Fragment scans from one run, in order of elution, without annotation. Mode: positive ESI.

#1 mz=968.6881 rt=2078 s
Product m/z	227.1758	951.7832	594.2261	487.4025	359.2729	531.4332	950.9210	595.3134
intensity	1.000	0.153	0.150	0.045	0.037	0.034	0.033	0.025

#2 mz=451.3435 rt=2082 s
Product m/z	433.4232	391.3795	392.3224	415.4369	432.7738	393.4025	169.1187	434.4062	395.2482	329.2363	405.4684	335.3904	377.3807	179.2274
intensity	1.000	0.141	0.118	0.113	0.079	0.077	0.066	0.064	0.053	0.045	0.039	0.038	0.032	0.031

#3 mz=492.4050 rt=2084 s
Product m/z	474.3992	475.3435	377.2947	432.5005	457.3641	434.4146	407.2296	456.5230	380.3414	436.3832	378.3906	418.4725	448.4602	483.9587
intensity	1.000	0.572	0.186	0.174	0.136	0.102	0.086	0.071	0.068	0.062	0.052	0.050	0.043	0.042

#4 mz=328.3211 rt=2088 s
Product m/z	298.3257	310.3203	311.2307	300.2903	240.2278	254.2602	226.1713	212.1980	198.2231	282.3081	268.2713
intensity	1.000	0.418	0.094	0.046	0.041	0.030	0.029	0.028	0.027	0.025	0.020

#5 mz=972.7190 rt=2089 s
Product m/z	227.1955	955.9125	359.4097	271.2802	228.1829	403.4150
intensity	1.000	0.119	0.066	0.049	0.037	0.024

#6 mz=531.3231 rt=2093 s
Product m/z	475.3178	419.2472	475.9528	513.5217
intensity	1.000	0.093	0.053	0.030

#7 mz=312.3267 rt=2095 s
Product m/z	312.3261	312.3614	311.3154	312.2536	312.2204	311.2267	312.1710	312.2066
intensity	1.000	0.260	0.164	0.012	0.008	0.006	0.006	0.005

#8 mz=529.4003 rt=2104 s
Product m/z	473.2813	417.2179	267.1135	262.9188	211.0515	109.1010	123.1160	149.0592	483.3040	361.1496	455.2727	133.0858	383.2013	283.2643
intensity	1.000	0.789	0.274	0.194	0.099	0.094	0.094	0.090	0.083	0.069	0.066	0.061	0.060	0.059

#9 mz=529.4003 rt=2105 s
Product m/z	473.3900	511.4416	512.4566	292.2821	447.4042	469.3538	471.5124	441.2487	409.3439	493.4612	520.7658	485.0290	267.0875	339.1531
intensity	1.000	0.798	0.786	0.269	0.138	0.137	0.086	0.082	0.077	0.074	0.072	0.065	0.053	0.053

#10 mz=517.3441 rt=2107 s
Product m/z	461.3044	443.2891	499.4076	405.2498	474.3813	387.2374	462.1710
intensity	1.000	0.125	0.101	0.060	0.053	0.033	0.022

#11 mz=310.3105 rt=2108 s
Product m/z	293.3046	255.2830	241.2740	227.2710	239.2701	240.2769	213.2605	199.2056	212.2316	254.3215	198.2315	275.2927	184.1881	171.2011
intensity	1.000	0.692	0.572	0.412	0.378	0.358	0.342	0.275	0.269	0.245	0.215	0.195	0.168	0.106

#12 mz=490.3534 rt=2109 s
Product m/z	473.3574	273.0724	472.3604	455.3906	434.2547	329.1810	324.2949	151.1064	406.2911	430.3957	433.4397
intensity	1.000	0.226	0.220	0.106	0.093	0.064	0.047	0.035	0.031	0.027	0.022

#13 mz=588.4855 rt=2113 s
Product m/z	570.4902	530.5353	571.4439	553.4761	529.3983	516.5504	503.5781	486.5028	487.5490	468.3858	552.5268	457.6602	527.5281	525.3510
intensity	1.000	0.805	0.525	0.205	0.155	0.130	0.126	0.117	0.113	0.094	0.089	0.085	0.080	0.078

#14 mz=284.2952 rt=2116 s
Product m/z	284.2993	266.2513	267.2252	224.1761	240.2382	249.2267	248.2343	228.0440	238.2485	222.9676	242.2068	200.1472	256.3223	239.2267
intensity	1.000	0.122	0.067	0.030	0.021	0.020	0.019	0.018	0.018	0.010	0.010	0.009	0.008	0.008

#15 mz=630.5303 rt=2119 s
Product m/z	518.4471	476.4871	475.4680	519.1367	363.3086	615.5490
intensity	1.000	0.113	0.082	0.043	0.026	0.026

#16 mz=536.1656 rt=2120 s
Product m/z	299.0613	281.0507	149.0446	415.0359	344.9757	359.0280	167.0552	221.0838	223.0631	341.0172	239.0945	104.1069	326.9649	225.0426
intensity	1.000	0.561	0.497	0.437	0.193	0.159	0.144	0.101	0.101	0.081	0.062	0.059	0.046	0.036

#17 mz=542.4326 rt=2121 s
Product m/z	542.4305	342.3267	341.3237	340.3207	123.1167	124.1200	284.2668	301.2928	285.2692	302.2954	125.1235	283.2630	368.3429	300.2898
intensity	1.000	0.603	0.597	0.303	0.297	0.166	0.050	0.041	0.038	0.034	0.030	0.029	0.028	0.025

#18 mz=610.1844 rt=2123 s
Product m/z	285.0095	355.0696	299.0616	221.0840	149.0448	239.0946	281.0511	400.9846	418.9951	344.9761	167.0553	266.9988	415.0360	225.0427
intensity	1.000	0.931	0.521	0.518	0.510	0.330	0.299	0.250	0.188	0.172	0.165	0.140	0.083	0.072

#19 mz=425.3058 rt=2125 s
Product m/z	369.2923	407.4294	341.2495	381.3202	406.4680	219.1275	397.3473	323.2812	313.2775	365.2819	267.2533	233.1896	393.4792	389.3795
intensity	1.000	0.396	0.190	0.163	0.124	0.097	0.095	0.089	0.072	0.070	0.064	0.061	0.046	0.040

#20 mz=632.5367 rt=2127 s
Product m/z	520.5222	519.5536	477.5330	518.5383	476.5327	478.5350	364.3604	475.4880	617.6808	616.6220	559.6249	521.4030	560.6566	365.3854
intensity	1.000	0.947	0.210	0.184	0.146	0.095	0.041	0.033	0.032	0.026	0.026	0.024	0.023	0.023

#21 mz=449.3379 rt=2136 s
Product m/z	431.4098	389.4435	393.1646	413.4294	432.3188	391.4090	375.3463	403.4643	123.1248	417.4651	433.1373	419.4903	307.3580	421.3244
intensity	1.000	0.251	0.144	0.094	0.085	0.081	0.075	0.062	0.050	0.046	0.036	0.033	0.033	0.032

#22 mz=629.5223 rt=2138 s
Product m/z	518.4489	476.4785	475.4722	615.5733	363.3128	558.6505	501.4742
intensity	1.000	0.215	0.172	0.054	0.050	0.034	0.031

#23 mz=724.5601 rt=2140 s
Product m/z	630.5291	518.4022	227.2002	184.0729	199.1685	255.2305	171.1380	95.0860	692.4823	93.1107	643.8630	659.3970	97.0651	415.0728
intensity	1.000	0.494	0.202	0.180	0.143	0.101	0.090	0.068	0.057	0.054	0.051	0.050	0.049	0.048

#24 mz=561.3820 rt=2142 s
Product m/z	543.5225	501.5029	503.5457	529.4288	544.5147	502.5246	542.5248	525.7098	505.4582	473.5230	487.3882	515.6750	516.4035	485.3830
intensity	1.000	0.322	0.248	0.163	0.161	0.135	0.132	0.110	0.088	0.087	0.085	0.066	0.063	0.055

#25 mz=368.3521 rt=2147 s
Product m/z	350.3705	340.3732	298.3331	310.3475	282.2939	336.4118	351.2921	240.2776	341.0133	296.3528
intensity	1.000	0.487	0.285	0.152	0.071	0.060	0.052	0.040	0.026	0.022

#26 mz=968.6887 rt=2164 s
Product m/z	227.2001	171.1377	283.2628	255.2314	199.1688	111.0440
intensity	1.000	0.254	0.242	0.072	0.066	0.024

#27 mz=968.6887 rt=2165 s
Product m/z	227.2169	283.2735	951.6863	255.2946	881.6063	950.2887	884.7631	359.2918	910.7118	815.7997	199.2273	643.6689	415.3410	513.5178
intensity	1.000	0.543	0.302	0.108	0.044	0.037	0.034	0.031	0.030	0.027	0.027	0.026	0.026	0.025

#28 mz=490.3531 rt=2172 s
Product m/z	473.3444	455.3307	329.1550	378.3701	151.1051	471.5724	434.3374	273.1184
intensity	1.000	0.191	0.151	0.058	0.057	0.039	0.039	0.028

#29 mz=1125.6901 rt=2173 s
Product m/z	1108.0669	1020.7533	795.4362	884.7523	1109.1509	699.6069	941.4585	1011.6519	1024.7371	773.4352	797.5243	780.8379	555.4625	820.5514
intensity	1.000	0.726	0.467	0.458	0.436	0.408	0.383	0.366	0.364	0.354	0.296	0.275	0.273	0.272

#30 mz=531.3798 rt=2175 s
Product m/z	377.1872	419.1972	433.2491	475.2587	363.1371	489.3118	227.0831	269.0937	321.1227	95.0854	109.1011	292.2010	123.1173	325.1551
intensity	1.000	0.870	0.607	0.392	0.087	0.078	0.075	0.059	0.058	0.036	0.036	0.036	0.032	0.032

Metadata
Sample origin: Homo sapiens
MS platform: LTQ Orbitrap Velos
Method: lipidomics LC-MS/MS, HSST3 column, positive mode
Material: primary lung fibroblasts
Treatment: mock infection (control)
Time: 36 h
Project: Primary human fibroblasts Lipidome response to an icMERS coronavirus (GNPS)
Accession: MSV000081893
